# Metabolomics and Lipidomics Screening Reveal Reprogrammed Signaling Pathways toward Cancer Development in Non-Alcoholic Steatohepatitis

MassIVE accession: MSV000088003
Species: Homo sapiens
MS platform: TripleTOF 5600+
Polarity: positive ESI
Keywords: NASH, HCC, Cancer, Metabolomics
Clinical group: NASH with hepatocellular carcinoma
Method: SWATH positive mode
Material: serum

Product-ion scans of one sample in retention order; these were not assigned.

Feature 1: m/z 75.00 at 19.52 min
<pre>
[51.0220,4]
[53.0004,11]
[53.0365,7]
[56.0469,6]
[59.0477,100]
[60.0415,5]
[61.0265,5]
[69.0422,21]
[70.0634,7]
[72.0815,6]
</pre>

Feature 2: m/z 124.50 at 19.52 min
<pre>
[58.0650,83]
[59.0491,43]
[59.0750,22]
[65.0393,100]
[72.0815,19]
[73.0659,25]
[77.0390,25]
[91.0509,19]
[93.0367,16]
[108.0814,13]
[114.0938,14]
[118.0865,97]
[121.0292,83]
[122.0951,26]
</pre>

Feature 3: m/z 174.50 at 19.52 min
<pre>
[73.0649,24]
[102.0924,14]
[107.0513,14]
[121.0278,17]
[133.0716,18]
[135.0439,22]
[135.1051,19]
[149.0251,100]
[152.1422,16]
[158.0985,22]
[158.1551,78]
[162.1119,20]
[170.0973,18]
[171.1106,15]
</pre>

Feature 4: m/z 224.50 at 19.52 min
<pre>
[121.0282,12]
[129.0715,12]
[145.1000,12]
[149.0241,100]
[150.0275,10]
[159.0676,13]
[173.0858,9]
[177.0571,13]
[177.1284,10]
[205.1592,47]
[217.1080,11]
[220.1796,22]
[221.1851,10]
[222.1129,10]
</pre>

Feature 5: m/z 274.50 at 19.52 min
<pre>
[149.0217,100]
[150.0250,11]
[205.0866,6]
</pre>

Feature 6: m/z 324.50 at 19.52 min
<pre>
[112.8963,18]
[147.0802,46]
[181.0875,41]
[227.2012,35]
[237.1516,22]
[279.2346,39]
[295.2289,52]
[297.2424,35]
[301.1400,89]
[302.1513,28]
[304.3034,63]
[305.2652,39]
[317.1164,100]
[318.1158,19]
</pre>

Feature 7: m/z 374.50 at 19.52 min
<pre>
[149.0231,55]
[163.0741,19]
[227.2000,33]
[266.9992,24]
[279.2287,32]
[313.2505,27]
[321.2739,20]
[331.2639,100]
[332.2651,30]
[349.2733,69]
[350.2779,24]
[355.0703,44]
[363.2713,22]
[368.3150,53]
</pre>

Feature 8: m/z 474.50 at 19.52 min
<pre>
[341.0179,55]
[341.3063,100]
[429.0904,40]
[445.1187,59]
[446.1231,37]
[447.3448,42]
[452.3737,32]
[457.2420,91]
[458.2363,31]
[459.2834,36]
[461.3242,30]
[463.3421,45]
[464.3105,49]
[465.3417,53]
</pre>

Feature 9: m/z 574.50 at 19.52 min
<pre>
[104.1058,21]
[503.2515,59]
[504.2551,19]
[505.2529,12]
[524.3713,10]
[562.3250,100]
[563.3303,69]
[564.3269,43]
[565.3305,13]
</pre>

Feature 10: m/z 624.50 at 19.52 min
<pre>
[184.0744,18]
[355.0725,21]
[356.0721,11]
[487.2761,11]
[503.2530,18]
[546.3533,40]
[547.3592,13]
[562.3300,100]
[563.3312,31]
[564.3320,14]
[610.1833,31]
[611.1827,23]
[612.1747,14]
[620.2854,16]
</pre>

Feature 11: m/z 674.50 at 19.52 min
<pre>
[184.0736,41]
[341.0148,12]
[429.0894,14]
[503.2536,18]
[546.3528,23]
[562.3284,100]
[563.3317,32]
[564.3373,13]
[655.3790,37]
[661.4579,23]
[662.4305,13]
[663.4399,17]
[665.4520,15]
[668.4554,12]
</pre>

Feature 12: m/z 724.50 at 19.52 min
<pre>
[184.0723,14]
[503.2523,10]
[562.3251,46]
[563.3228,20]
[564.3246,7]
[700.4148,6]
[701.4138,5]
[701.5438,9]
[705.4849,8]
[706.4736,7]
[711.5367,5]
[717.5513,6]
[722.5056,100]
[724.5045,11]
</pre>
